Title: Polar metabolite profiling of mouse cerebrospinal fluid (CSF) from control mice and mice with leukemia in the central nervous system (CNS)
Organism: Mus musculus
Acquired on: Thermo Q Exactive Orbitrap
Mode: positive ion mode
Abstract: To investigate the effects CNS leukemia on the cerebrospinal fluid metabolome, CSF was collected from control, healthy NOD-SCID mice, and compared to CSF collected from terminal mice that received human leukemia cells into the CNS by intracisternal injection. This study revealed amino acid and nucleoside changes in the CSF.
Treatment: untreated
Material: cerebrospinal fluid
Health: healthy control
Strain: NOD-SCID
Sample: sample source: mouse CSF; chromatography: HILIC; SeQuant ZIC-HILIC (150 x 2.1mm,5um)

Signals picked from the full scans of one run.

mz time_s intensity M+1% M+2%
286.055 345 6.4e5 - -
261.060 345 5.6e5 - -
188.055 345 5.5e5 - -
285.071 345 5.4e5 - -
238.092 345 5.4e5 - -
303.070 345 4.6e5 - -
212.055 345 4.6e5 - -
312.070 345 4.1e5 - -
304.065 345 3.9e5 - -
211.071 345 3.6e5 - -
193.083 345 3.1e5 - -
300.071 345 3.1e5 - -
180.076 345 2.8e5 - -
340.113 345 2.8e5 - -
298.091 345 2.8e5 - -
258.060 345 2.8e5 - -
224.055 345 2.6e5 - -
544.031 345 2.5e5 - -
180.065 345 2.5e5 - -
346.112 345 2.4e5 - -
206.066 345 2.4e5 - -
350.107 345 2.2e5 - -
311.086 345 2.2e5 - -
358.123 345 2.2e5 - -
147.983 345 2.2e5 - -
126.066 345 2.2e5 - -
103.955 345 2.1e5 - -
259.044 345 2.1e5 - -
288.082 345 1.9e5 - -
279.089 345 1.9e5 - -
345.081 345 1.7e5 - -
378.102 345 1.7e5 - -
174.112 345 1.6e5 - -
76.076 346 2.2e6 - -
385.087 346 1.3e6 16 -
242.065 346 1.1e6 - -
230.065 346 9.7e5 - -
284.076 346 8.8e5 - -
256.081 346 5.8e5 - -
228.086 346 4.3e5 - -
